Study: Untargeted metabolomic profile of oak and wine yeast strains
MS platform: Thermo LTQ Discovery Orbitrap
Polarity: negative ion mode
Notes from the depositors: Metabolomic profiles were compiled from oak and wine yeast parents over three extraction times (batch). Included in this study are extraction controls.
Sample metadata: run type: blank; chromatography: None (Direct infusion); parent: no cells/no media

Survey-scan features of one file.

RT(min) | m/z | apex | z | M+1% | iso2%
0.04 | 656.504 | 8.9e4 | - | - | -
0.06 | 655.762 | 2.8e5 | - | - | -
0.06 | 164.029 | 6.6e4 | - | - | -
0.06 | 655.455 | 5.2e4 | - | - | -
0.06 | 72.870 | 4.4e4 | - | - | -
0.06 | 679.270 | 4.2e4 | - | - | -
0.06 | 72.855 | 3.7e4 | - | - | -
0.06 | 656.419 | 2.8e5 | - | - | -
0.06 | 163.973 | 4.1e4 | - | - | -
0.06 | 225.008 | 4.0e4 | - | - | -
0.07 | 72.929 | 4.1e4 | - | - | -
0.07 | 195.774 | 3.4e4 | - | - | -
0.08 | 96.961 | 2.1e6 | - | - | -
0.08 | 656.004 | 2.9e5 | - | - | -
0.09 | 367.106 | 1.0e6 | 1 | 12 | -
0.09 | 260.874 | 2.6e5 | - | - | -
0.09 | 366.110 | 2.4e5 | - | - | -
0.09 | 320.988 | 1.2e5 | - | - | -
0.09 | 276.848 | 1.0e5 | - | - | -
0.09 | 178.973 | 8.9e4 | - | - | -
0.09 | 164.069 | 7.9e4 | - | - | -
0.09 | 440.938 | 7.4e4 | - | - | -
0.09 | 200.946 | 5.4e4 | - | - | -
0.09 | 201.039 | 3.3e4 | - | - | -
0.10 | 178.964 | 5.9e5 | - | - | -
0.10 | 238.892 | 5.9e5 | - | - | -
0.10 | 118.943 | 3.3e5 | - | - | -
0.10 | 299.006 | 3.2e5 | - | - | -
0.10 | 277.034 | 2.6e5 | - | - | -
0.10 | 418.956 | 2.2e5 | - | - | -
0.10 | 190.964 | 2.1e5 | - | - | -
0.10 | 238.902 | 2.1e5 | - | - | -
0.10 | 277.024 | 2.0e5 | - | - | -
0.10 | 359.120 | 1.9e5 | - | - | -
0.10 | 285.010 | 1.6e5 | - | - | -
0.10 | 479.070 | 1.4e5 | - | - | -
0.10 | 380.825 | 7.4e4 | - | - | -
0.10 | 254.876 | 5.1e4 | - | - | -
0.10 | 228.920 | 4.7e4 | - | - | -
0.10 | 240.888 | 4.2e4 | - | - | -
0.10 | 656.048 | 3.7e5 | - | - | -
0.10 | 655.723 | 2.3e5 | - | - | -
0.10 | 208.975 | 1.7e5 | - | - | -
0.10 | 358.843 | 1.5e5 | - | - | -
0.10 | 72.889 | 3.9e4 | - | - | -
0.10 | 81.635 | 2.9e4 | - | - | -
0.11 | 96.961 | 1.9e7 | - | - | -
0.11 | 656.345 | 2.1e5 | - | - | -
0.11 | 164.008 | 7.1e4 | - | - | -
0.11 | 254.959 | 3.5e4 | - | - | -
0.12 | 656.093 | 3.1e5 | - | - | -
0.12 | 326.531 | 1.7e5 | - | - | -
0.12 | 314.865 | 1.2e5 | - | - | -
0.12 | 655.688 | 1.0e5 | - | - | -
0.12 | 164.040 | 9.5e4 | - | - | -
0.12 | 216.898 | 4.5e4 | - | - | -
0.13 | 79.958 | 3.5e6 | - | - | -
0.13 | 164.055 | 1.3e5 | - | - | -
0.13 | 656.730 | 1.2e5 | - | - | -
0.13 | 282.253 | 3.7e4 | - | - | -
0.14 | 255.234 | 1.6e6 | 1 | 15 | -
0.14 | 656.377 | 4.0e5 | - | - | -
0.14 | 656.270 | 2.7e5 | - | - | -
0.14 | 338.856 | 1.5e5 | - | - | -
0.14 | 434.827 | 4.9e4 | - | - | -
0.14 | 298.944 | 4.2e4 | - | - | -
0.14 | 330.843 | 3.8e4 | - | - | -
0.14 | 98.956 | 9.2e5 | - | - | -
0.14 | 456.809 | 3.1e5 | - | - | -
0.14 | 314.878 | 9.1e4 | - | - | -
0.14 | 254.905 | 7.6e4 | - | - | -
0.14 | 163.986 | 6.4e4 | - | - | -
0.14 | 276.877 | 6.3e4 | - | - | -
0.14 | 655.763 | 6.2e4 | - | - | -
0.14 | 236.894 | 6.1e4 | - | - | -
0.14 | 292.896 | 5.8e4 | - | - | -
0.14 | 148.992 | 5.2e4 | - | - | -
0.14 | 330.851 | 3.6e4 | - | - | -
0.14 | 271.229 | 3.5e4 | - | - | -
0.15 | 227.202 | 1.3e6 | 1 | 15 | -
0.15 | 336.860 | 1.3e6 | - | - | -
0.15 | 656.333 | 5.4e5 | - | - | -
0.15 | 218.906 | 4.3e5 | - | - | -
0.15 | 118.981 | 1.1e5 | - | - | -
0.15 | 164.104 | 7.1e4 | - | - | -
0.15 | 72.944 | 5.8e4 | - | - | -
0.15 | 655.559 | 5.4e4 | - | - | -
0.15 | 294.888 | 5.3e4 | - | - | -
0.15 | 450.801 | 5.2e4 | - | - | -
0.15 | 485.724 | 4.7e4 | - | - | -
0.15 | 299.260 | 4.5e4 | - | - | -
0.15 | 195.786 | 3.8e4 | - | - | -
0.15 | 297.154 | 3.1e4 | - | - | -
0.15 | 316.861 | 3.0e4 | - | - | -
0.16 | 352.834 | 5.3e5 | - | - | -
0.16 | 196.924 | 1.6e5 | - | - | -
0.16 | 98.965 | 1.5e5 | - | - | -
0.16 | 81.954 | 1.3e5 | - | - | -
0.16 | 326.552 | 1.3e5 | - | - | -
0.16 | 311.169 | 1.1e5 | - | - | -
